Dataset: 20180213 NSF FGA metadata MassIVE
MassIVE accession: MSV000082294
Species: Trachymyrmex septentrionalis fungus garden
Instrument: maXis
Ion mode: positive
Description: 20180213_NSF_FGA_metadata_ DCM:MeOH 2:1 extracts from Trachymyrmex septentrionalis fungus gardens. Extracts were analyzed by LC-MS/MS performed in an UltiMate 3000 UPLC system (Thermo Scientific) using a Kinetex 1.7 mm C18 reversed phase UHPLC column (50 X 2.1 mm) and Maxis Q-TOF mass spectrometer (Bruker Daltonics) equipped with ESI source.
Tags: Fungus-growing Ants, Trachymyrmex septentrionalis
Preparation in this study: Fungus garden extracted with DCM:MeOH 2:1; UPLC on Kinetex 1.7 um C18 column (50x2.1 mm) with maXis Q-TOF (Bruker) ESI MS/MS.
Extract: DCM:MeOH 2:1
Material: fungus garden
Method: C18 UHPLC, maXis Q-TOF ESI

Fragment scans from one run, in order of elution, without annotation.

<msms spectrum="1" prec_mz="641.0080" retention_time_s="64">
<mz_values>123.9918 199.0409 378.9743 456.9612 499.8066 503.2402 538.9012 539.9429 601.9633 602.0001 602.0427 603.0407 607.4811 620.0043 641.0009</mz_values>
<intensity_values>468 333 162 255 384 347 157 412 245 843 1000 370 120 273 319</intensity_values>
</msms>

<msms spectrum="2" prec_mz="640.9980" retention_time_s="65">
<mz_values>239.2308 266.0292 306.8521 375.0141 394.7691 396.9635 438.8828 445.0470 518.0136 540.0190 540.2424 575.9383 580.9587 582.0050 600.1430 601.0216 602.0154 602.1234 603.0211 604.0371 610.3248</mz_values>
<intensity_values>99 115 116 118 118 89 121 125 125 97 126 87 62 178 96 106 1000 97 65 166 87</intensity_values>
</msms>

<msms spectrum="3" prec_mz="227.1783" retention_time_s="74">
<mz_values>100.0720 100.1159 101.1266 109.9761 111.0451 118.9411 127.0525 141.9233 162.9211 165.1069 182.1869 182.9540 199.2081 209.1299 209.1763</mz_values>
<intensity_values>66 1000 100 76 65 60 66 43 75 65 53 47 56 194 86</intensity_values>
</msms>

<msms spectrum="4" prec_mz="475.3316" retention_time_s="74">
<mz_values>220.1188 249.0622 249.1206 249.1696 249.2345 250.1005 250.1591 250.1802 275.9849 364.8054 369.0687 397.2657</mz_values>
<intensity_values>39 47 401 1000 31 64 145 200 30 29 37 34</intensity_values>
</msms>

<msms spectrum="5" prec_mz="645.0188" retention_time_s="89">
<mz_values>158.0963 210.0448 217.1199 250.8860 283.1060 298.1098 331.2186 336.9607 351.0197 351.9828 358.9145 366.9593 406.9822 408.8385 447.0486 471.0072 477.9284 477.9966 501.8987 510.8596 582.0220 626.0539</mz_values>
<intensity_values>1000 316 224 333 414 293 414 322 281 500 523 270 322 345 259 350 264 396 241 569 155 213</intensity_values>
</msms>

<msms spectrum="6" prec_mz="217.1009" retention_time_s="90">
<mz_values>114.9610 123.0826 129.0487 132.0784 144.0815 145.0858</mz_values>
<intensity_values>110 106 110 123 1000 291</intensity_values>
</msms>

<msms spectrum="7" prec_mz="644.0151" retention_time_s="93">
<mz_values>336.9854 390.1560 390.3147 410.9092 431.1136 449.1317 476.8937 478.0056 495.1443 525.9893 600.0012 601.9099 601.9810 602.0587 602.1160 602.9661 627.2628 630.1469 640.0212 640.8505 640.9083 641.0353</mz_values>
<intensity_values>343 370 269 389 333 287 250 231 306 458 282 269 440 981 1000 287 301 278 255 431 264 449</intensity_values>
</msms>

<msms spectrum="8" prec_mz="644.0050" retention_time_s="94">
<mz_values>234.9865 327.3938 455.0291 455.9728 515.0048 515.8091 519.1360 585.7771 601.9154 601.9598 602.0143 602.0876 603.0001 603.0660 605.1359 609.4319 639.0515 639.9014 640.9471 640.9913 644.0076</mz_values>
<intensity_values>228 75 77 122 180 79 94 109 221 256 448 562 88 245 191 97 92 52 187 146 1000</intensity_values>
</msms>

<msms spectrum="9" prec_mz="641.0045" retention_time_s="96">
<mz_values>263.9419 461.8076 476.0128 497.0287 518.0180 518.9843 540.0214 540.9100 541.7811 582.0068 601.9467 601.9956 602.0322 602.0826 602.2195 602.3124 602.9315 603.0902 617.9609 624.1180 637.9776 641.0045</mz_values>
<intensity_values>205 233 414 276 400 295 286 152 162 233 405 976 709 1000 252 295 205 176 238 195 271 414</intensity_values>
</msms>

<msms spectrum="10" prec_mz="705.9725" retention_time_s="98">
<mz_values>384.9437 480.7810 510.7997 540.2018 560.7667 582.0090 583.8651 597.9700 601.9944 602.0385 611.6522 630.8879 644.0175 644.0821 645.0016 646.0721 651.3098 677.9759 681.4362 685.9811 686.9779 687.9829</mz_values>
<intensity_values>148 150 116 134 103 105 211 130 168 120 122 181 1000 107 103 128 97 95 134 178 182 110</intensity_values>
</msms>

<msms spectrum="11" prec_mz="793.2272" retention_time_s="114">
<mz_values>171.0917 236.0614 261.0110 336.9052 344.0236 373.0380 383.0775 405.0700 416.1083 418.0375 418.9767 431.0466 455.1035 471.1340 501.7970 520.0835 525.1117 601.1249 660.2155 773.2264 775.2209 791.1902</mz_values>
<intensity_values>1000 402 440 373 737 373 430 411 368 392 464 454 335 335 340 368 387 392 344 368 364 450</intensity_values>
</msms>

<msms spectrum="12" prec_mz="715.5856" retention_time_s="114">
<mz_values>205.0665 263.0519 277.0222 278.0604 299.0392 308.1002 384.1113 399.1083 404.1123 405.0568 405.1169 405.4924 406.0367 407.1244 414.1132 414.1447 414.6512 416.0942 486.8626 614.0480 644.0143 645.0600</mz_values>
<intensity_values>128 161 152 104 133 118 189 109 173 506 1000 168 101 152 307 326 198 97 166 102 130 133</intensity_values>
</msms>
